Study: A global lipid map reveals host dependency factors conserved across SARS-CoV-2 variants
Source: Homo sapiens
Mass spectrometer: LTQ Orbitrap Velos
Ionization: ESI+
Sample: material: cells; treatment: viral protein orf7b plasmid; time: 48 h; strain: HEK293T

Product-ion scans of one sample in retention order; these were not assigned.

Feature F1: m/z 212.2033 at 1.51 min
136.072 51; 138.156 25; 150.009 12; 152.080 100; 170.182 44; 178.169 34; 179.194 95

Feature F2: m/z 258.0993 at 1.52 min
104.936 2; 206.819 2; 258.097 100

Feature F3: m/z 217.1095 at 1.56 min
119.024 5; 125.121 10; 155.197 100; 157.984 10; 161.177 15; 173.198 80; 173.870 6; 199.065 49

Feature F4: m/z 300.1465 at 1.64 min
105.991 10; 153.082 10; 226.228 6; 232.173 8; 243.188 8; 265.294 5; 268.330 48; 282.308 56; 283.245 100; 291.282 17

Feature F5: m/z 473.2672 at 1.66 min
195.242 8; 253.188 100; 315.005 26; 318.914 24; 320.985 5; 357.039 27; 383.344 14; 385.343 20; 391.069 31; 401.142 58; 405.285 6; 412.800 73; 423.384 45; 425.250 32; 455.447 94; 456.207 33

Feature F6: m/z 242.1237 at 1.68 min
81.022 16; 93.077 19; 105.094 6; 154.002 16; 156.969 4; 180.934 14; 207.207 33; 224.156 100; 225.243 49

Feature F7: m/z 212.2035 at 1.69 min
100.080 41; 137.096 44; 152.098 73; 179.221 100; 194.145 53; 195.155 77

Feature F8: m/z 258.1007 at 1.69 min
100.021 2; 215.827 2; 216.177 2; 245.029 2; 258.097 100

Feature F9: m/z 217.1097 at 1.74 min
128.080 7; 130.109 6; 155.118 100; 158.929 5; 173.118 84; 174.199 7; 175.216 5; 199.135 39

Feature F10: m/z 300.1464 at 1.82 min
101.026 14; 120.116 8; 169.886 7; 181.057 14; 207.189 8; 210.263 6; 212.192 21; 214.196 7; 232.240 11; 236.221 19; 237.204 8; 240.111 8; 264.209 21; 265.175 8; 273.200 12; 282.240 52; 283.273 100

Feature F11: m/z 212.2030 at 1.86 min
68.042 5; 86.110 52; 108.085 43; 126.093 16; 135.977 100; 141.141 21; 177.123 28; 178.144 13; 180.195 55

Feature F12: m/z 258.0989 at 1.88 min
161.795 2; 196.962 2; 205.260 2; 230.192 2; 258.097 100

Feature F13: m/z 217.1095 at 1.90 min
143.151 12; 155.137 100; 158.034 5; 173.083 73; 199.037 95

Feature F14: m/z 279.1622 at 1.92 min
149.024 100; 166.831 45; 216.785 45; 220.973 97; 275.813 46

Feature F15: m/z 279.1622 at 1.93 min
149.011 27; 165.102 5; 167.085 15; 195.200 6; 197.183 6; 205.030 100; 215.156 9; 219.018 6; 221.060 7; 225.253 6; 261.211 36

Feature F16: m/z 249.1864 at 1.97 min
118.132 25; 129.154 5; 161.156 65; 176.157 100; 191.171 8; 193.099 9; 203.250 5

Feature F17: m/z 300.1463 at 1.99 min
125.074 18; 191.093 7; 219.076 14; 258.958 13; 264.226 16; 265.269 13; 268.293 31; 270.204 12; 282.243 87; 283.185 100

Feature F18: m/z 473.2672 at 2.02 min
153.146 29; 244.975 42; 253.165 33; 317.294 51; 329.965 56; 330.984 25; 345.335 41; 355.196 62; 357.008 32; 387.934 35; 391.047 100; 397.219 48; 399.160 20; 415.672 49; 429.062 67; 437.044 47; 444.022 25; 455.272 38

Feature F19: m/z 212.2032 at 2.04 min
58.054 4; 72.077 80; 86.118 66; 136.117 68; 140.167 8; 141.103 11; 150.158 15; 152.201 39; 153.119 10; 178.223 15; 180.221 8; 194.188 52; 195.239 100

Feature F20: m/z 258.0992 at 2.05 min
121.019 2; 145.150 2; 213.882 2; 213.995 2; 221.262 2; 258.097 100

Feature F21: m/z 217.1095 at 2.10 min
111.045 4; 155.071 24; 173.082 16; 199.097 6; 217.108 100

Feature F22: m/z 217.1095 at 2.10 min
111.091 26; 129.033 8; 154.989 66; 157.969 7; 173.198 56; 199.094 100

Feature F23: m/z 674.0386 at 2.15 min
233.102 25; 347.034 30; 363.302 29; 411.302 30; 448.142 27; 471.207 52; 483.159 27; 489.442 41; 522.696 43; 561.908 28; 562.536 23; 574.255 22; 589.232 35; 646.988 41; 647.843 100; 655.500 44; 661.197 61; 661.841 44

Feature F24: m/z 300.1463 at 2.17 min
95.086 6; 97.021 6; 157.164 11; 199.184 6; 214.984 6; 258.243 11; 268.301 11; 280.852 6; 283.316 100

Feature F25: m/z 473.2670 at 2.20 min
227.024 21; 253.115 34; 267.096 16; 285.265 28; 301.252 23; 313.268 27; 319.161 36; 323.168 5; 330.227 14; 344.243 32; 352.382 7; 357.134 63; 415.193 100; 432.048 65; 435.226 54; 437.937 60; 455.366 75

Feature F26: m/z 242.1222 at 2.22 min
112.082 11; 126.997 7; 167.838 5; 196.249 13; 200.035 9; 206.159 14; 207.104 10; 224.178 39; 225.136 100

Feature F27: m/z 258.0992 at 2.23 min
104.108 4; 188.022 1; 199.794 1; 216.053 1; 224.920 1; 236.025 1; 242.738 1; 258.097 100

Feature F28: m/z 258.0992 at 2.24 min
109.012 64; 142.160 60; 169.999 51; 198.083 27; 213.171 19; 216.842 100; 225.080 52; 239.120 52

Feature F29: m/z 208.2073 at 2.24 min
100.029 1; 109.980 1; 118.042 1; 123.975 1; 137.139 1; 140.151 1; 149.061 2; 182.192 1; 208.207 100

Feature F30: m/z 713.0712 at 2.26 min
238.178 14; 333.206 24; 387.347 24; 427.863 41; 510.176 24; 521.339 6; 527.685 19; 554.060 14; 582.342 18; 594.526 24; 595.153 6; 677.511 27; 678.581 35; 682.044 17; 686.171 18; 695.278 100; 696.209 41
